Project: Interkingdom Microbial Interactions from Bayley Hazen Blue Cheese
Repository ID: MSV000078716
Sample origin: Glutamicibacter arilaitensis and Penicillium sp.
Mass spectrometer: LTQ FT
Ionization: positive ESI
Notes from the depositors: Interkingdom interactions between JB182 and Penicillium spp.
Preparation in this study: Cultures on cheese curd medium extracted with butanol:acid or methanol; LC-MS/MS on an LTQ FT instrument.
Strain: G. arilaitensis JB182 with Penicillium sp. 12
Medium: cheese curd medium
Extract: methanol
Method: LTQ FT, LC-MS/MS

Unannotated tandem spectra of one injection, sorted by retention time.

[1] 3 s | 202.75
m/e	Abundance
69.9565	12
83.9779	3
113.9797	11
116.0932	4
128.9584	9
129.9764	11
131.0099	3
133.1451	3
143.0131	3
147.0206	5
155.9864	6
157.0203	20
158.0682	3
158.9726	3
161.0619	8
167.9417	3
173.9640	4
175.0493	16
184.0615	18
185.0467	32
186.1129	3
194.0040	100

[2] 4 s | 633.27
m/e	Abundance
243.2692	15
245.1873	5
259.0943	5
260.2190	23
355.3754	5
356.1983	11
372.2947	5
374.1957	13
389.2003	16
423.1854	14
441.1117	7
451.1491	16
459.1089	11
469.1641	69
483.1063	13
484.2629	5
487.0829	100
501.1199	11
545.4248	6
588.3534	5
589.3032	5
596.2454	7
597.2793	16
598.1354	6
614.4895	52
615.2677	83
616.3693	8
623.6077	5

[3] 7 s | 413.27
m/e	Abundance
171.0186	7
189.0716	10
266.1252	2
272.9832	12
284.2128	3
301.1821	100
363.9989	5
368.4124	2
369.2053	3
395.1593	13
396.1082	4
404.0573	5

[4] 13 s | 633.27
m/e	Abundance
243.1054	18
259.0596	7
260.2251	24
356.2564	11
374.2540	16
389.2180	10
391.2559	7
423.1705	10
441.0999	14
451.2633	17
459.1985	12
468.5470	9
469.1916	75
483.1367	24
486.4196	13
487.2678	86
501.2189	24
534.1708	8
559.3108	8
583.1484	7
588.3820	12
589.4370	11
596.3440	10
597.2727	23
614.2849	76
615.2448	100
616.4229	11
623.3842	7

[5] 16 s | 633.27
m/e	Abundance
243.1503	20
245.1070	7
259.0955	8
260.0979	19
355.9305	28
372.2383	8
374.1409	19
389.1230	10
423.0305	12
432.3622	7
441.0176	13
451.2545	15
459.2090	9
468.5240	9
469.1261	85
483.0651	25
484.1729	7
487.2592	97
501.2812	14
502.2196	7
516.5473	8
517.3251	9
545.5439	7
588.3790	8
597.1930	21
614.3136	47
615.3196	100
616.3966	10

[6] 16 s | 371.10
m/e	Abundance
146.9295	14
177.1017	9
222.0387	13
239.9604	38
241.1690	8
242.1048	12
258.2245	7
265.0737	9
268.2860	8
281.3246	21
282.1619	41
283.1910	20
296.2236	23
298.8014	12
299.9381	13
321.3727	20
324.2472	9
325.1907	12
326.3843	11
327.0771	10
328.1081	14
335.3134	11
339.9871	11
349.2796	11
352.1870	43
353.1868	60
354.0948	24
355.1458	100

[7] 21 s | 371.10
m/e	Abundance
133.0865	4
147.0567	7
177.0145	5
223.0772	4
240.1046	14
241.1105	5
267.2174	3
268.2795	3
281.0143	13
282.0879	16
283.0989	16
296.1912	8
298.8380	4
299.8453	6
300.7772	3
309.3015	3
312.9255	6
325.2006	5
327.2591	6
328.3204	5
335.3670	10
343.1713	4
352.2755	16
353.2039	26
355.1607	100
361.4274	7
362.0518	7
362.7764	4

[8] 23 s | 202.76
m/e	Abundance
69.9684	8
114.0370	4
116.0671	5
129.0056	7
130.0319	13
131.0680	3
133.1007	3
147.0065	6
148.1444	3
156.1301	12
157.1018	69
158.1533	2
158.9880	4
160.0772	2
161.0454	7
167.1081	3
174.0824	5
175.0320	8
184.0989	14
185.0286	31
186.0977	3
194.1260	100

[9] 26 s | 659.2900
m/e	Abundance
391.2837	25
448.2729	15
495.3319	16
510.3696	13
511.3444	15
512.2238	14
513.2261	29
528.2878	23
542.9746	13
561.3541	17
573.6017	14
574.4608	18
576.5031	23
588.5054	23
601.5924	14
609.5959	35
610.5833	34
614.3357	22
615.4089	23
624.3129	25
627.0595	24
629.4602	26
637.1773	21
640.3258	100
641.2661	82
642.4003	29
643.6318	20
649.9270	15

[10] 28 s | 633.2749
m/e	Abundance
243.1723	12
244.9989	6
260.1987	16
354.0963	7
356.1812	11
371.2358	6
374.1194	13
389.1472	19
423.1637	16
441.3089	10
451.1048	19
459.1029	14
469.2146	74
483.2330	16
487.0633	100
501.2080	11
534.2902	7
574.5630	8
586.1737	8
588.4120	7
596.2863	9
597.2502	25
600.3570	7
610.4180	6
614.3043	49
615.2183	88
616.3586	12
624.5195	6

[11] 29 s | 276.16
m/e	Abundance
83.9813	13
129.1006	100
130.0126	7
147.0159	39
185.9827	2
222.1889	2
231.9997	4
240.0798	9
258.1047	61
259.1754	56

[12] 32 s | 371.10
m/e	Abundance
147.1107	2
222.1513	3
240.0961	10
241.0051	2
242.0587	2
244.1346	3
268.2951	2
280.9218	6
282.0558	13
283.1414	11
296.2132	4
299.0474	3
299.9419	3
300.7458	4
313.1141	2
324.1465	3
325.1528	3
326.1186	2
327.1188	4
335.3558	6
339.8060	3
349.2791	2
352.3564	6
353.1528	11
354.9909	100
361.3759	8
362.2249	3

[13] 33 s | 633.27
m/e	Abundance
243.0341	10
259.2518	6
260.1779	18
355.8885	18
372.3064	7
374.1109	18
377.3260	9
389.2094	12
423.0634	9
441.0690	15
451.2052	14
469.1535	81
483.2019	12
487.1549	100
501.2963	12
502.3330	7
519.3099	6
523.5099	7
545.4130	14
574.4415	8
583.3711	7
587.9198	10
596.2769	7
597.2029	14
614.3896	42
615.2733	88
616.2598	16
623.5990	6

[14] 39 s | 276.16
m/e	Abundance
83.8809	14
129.0619	100
129.9574	8
147.0373	38
232.0432	2
239.9869	10
258.1347	59
259.1870	54

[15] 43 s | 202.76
m/e	Abundance
69.9554	8
110.9308	2
114.0121	8
115.9973	8
129.0195	6
130.0089	11
133.0777	2
147.0925	2
156.0800	10
156.9772	100
159.1010	3
161.0080	4
174.0428	5
175.0444	5
184.0371	16
184.9837	28
185.8239	3
194.0119	72

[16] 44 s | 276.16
m/e	Abundance
83.9104	13
129.0735	100
130.0941	7
147.0032	37
240.0744	8
258.1116	55
259.0616	53

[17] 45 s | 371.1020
m/e	Abundance
128.9712	6
132.9514	4
147.0044	10
177.0108	4
222.2061	4
223.1175	5
240.0340	28
244.2327	5
281.2808	8
282.1018	21
283.0978	17
283.7868	4
296.1561	8
298.7390	3
301.0030	6
306.1559	5
310.3088	4
324.3013	6
325.2484	4
327.2386	9
328.2107	5
334.3272	5
335.3312	19
339.2829	4
348.4145	4
352.1603	13
353.0737	27
355.0742	100

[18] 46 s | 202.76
m/e	Abundance
69.9968	8
83.9853	3
113.9300	9
116.0711	4
129.0552	4
130.0673	9
133.1548	3
147.0890	6
156.1218	11
156.9724	100
157.9933	3
160.0641	3
161.1250	7
168.1547	2
174.2210	2
175.1333	6
184.0750	17
185.0773	23
194.0155	76

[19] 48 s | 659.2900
m/e	Abundance
391.1995	35
444.2841	15
488.4529	17
511.2429	21
513.2581	35
528.1642	34
542.4767	13
545.3391	19
560.2946	20
596.5044	20
600.0635	17
601.5903	14
609.0102	27
610.1809	46
610.9410	15
614.3282	31
615.3829	25
620.5591	19
621.6094	22
622.4360	21
623.3270	17
629.2791	13
640.4889	91
641.3380	100
642.1467	46
645.4089	18
649.4454	15
650.4908	18

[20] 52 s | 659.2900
m/e	Abundance
377.1920	14
391.1964	53
415.2713	14
489.3539	16
508.6848	16
509.3796	15
513.3647	30
520.4332	13
528.3129	13
543.1918	34
559.9079	23
561.4373	21
578.1552	16
595.9017	18
601.1925	14
609.1207	14
610.1410	60
611.0032	23
615.2091	15
622.8882	21
623.5287	17
626.7977	16
627.5997	16
640.4839	66
641.3957	100
642.4531	46
645.1109	17
649.5219	27

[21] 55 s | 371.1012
m/e	Abundance
128.9909	9
147.0461	13
177.0406	7
222.9130	7
224.0969	6
240.1317	33
258.2973	7
281.0005	18
282.0779	25
283.1660	29
296.1470	15
298.8270	6
312.8621	6
324.0599	6
325.3175	20
326.3154	16
327.1110	8
328.2133	7
333.3198	8
335.1859	39
339.1843	9
340.9298	8
348.9071	6
352.2997	30
353.2253	45
354.1369	20
355.0728	100
362.2252	15

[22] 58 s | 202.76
m/e	Abundance
69.9184	8
113.8803	7
115.8916	4
128.9203	6
129.9548	14
143.0976	4
146.9645	7
156.0089	8
157.0064	100
159.0281	4
160.9990	6
170.1018	2
174.0644	6
174.8994	7
180.1731	3
184.0550	15
185.0419	28
185.8774	2
194.1672	99

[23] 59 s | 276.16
m/e	Abundance
83.9422	15
128.9424	100
129.9611	7
147.0428	38
232.1746	3
240.0648	9
258.1218	55
259.2138	53

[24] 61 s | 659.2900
m/e	Abundance
373.8492	15
391.2375	45
400.2247	12
459.0850	14
495.5099	12
511.0643	16
513.3686	26
527.1086	13
528.1962	11
543.6442	15
561.4481	15
562.2610	16
569.4196	13
572.3698	11
586.4299	18
596.6452	17
600.5804	19
601.8738	16
609.4650	15
610.3169	41
613.4971	18
614.3296	29
615.2334	36
622.4741	20
640.3766	67
641.4117	100
642.4475	65
650.5312	14

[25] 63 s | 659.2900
m/e	Abundance
391.2004	25
431.1244	12
444.0621	18
489.2077	13
494.2218	17
511.1820	25
513.2657	31
526.2841	12
527.4271	13
528.2838	26
529.3167	16
545.3053	13
554.4287	16
560.3517	14
561.3086	20
600.6552	16
609.3406	28
610.4011	47
611.0826	14
614.3647	21
615.5224	18
622.9243	26
626.1652	14
640.4138	81
641.2723	100
642.3411	43
648.9880	18
649.9459	15

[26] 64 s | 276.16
m/e	Abundance
83.9735	13
128.9804	100
130.0793	7
147.1046	40
185.9937	3
232.1231	3
240.1293	8
258.1057	60
259.0729	54

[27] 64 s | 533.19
m/e	Abundance
366.1223	18
367.3049	13
386.1704	20
396.2632	15
401.1400	32
402.2728	20
404.3069	18
418.7636	19
419.4185	13
435.4675	23
448.0808	13
468.4417	17
469.1940	14
473.3688	14
475.8762	15
484.0684	22
487.2945	16
488.4208	13
489.3772	26
496.3205	14
497.3561	16
501.0305	35
505.6138	13
510.5912	17
514.3112	78
515.3732	100
516.2261	37
523.9193	85

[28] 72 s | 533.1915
m/e	Abundance
268.2966	25
286.1525	16
386.1300	44
401.3983	47
403.2896	21
404.3001	24
412.4130	16
419.3151	23
434.4794	13
435.2253	17
440.9597	14
448.1674	17
475.1485	13
475.8981	16
477.0945	23
483.4931	87
484.4652	17
488.2146	14
489.4269	20
497.1978	45
500.7889	24
505.9363	21
511.4787	27
514.3452	80
515.2288	100
516.3025	46
518.8640	16
523.7549	57

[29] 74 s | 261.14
m/e	Abundance
86.0010	21
129.0631	8
130.0423	3
131.9763	100
148.0056	9
198.0992	4
215.0576	4
226.1335	5
243.0820	18
244.1027	30

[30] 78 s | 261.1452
m/e	Abundance
85.9464	24
128.9863	8
130.0362	3
131.9731	100
148.0444	9
198.1702	4
215.0427	3
226.1248	4
243.0883	18
244.1661	30
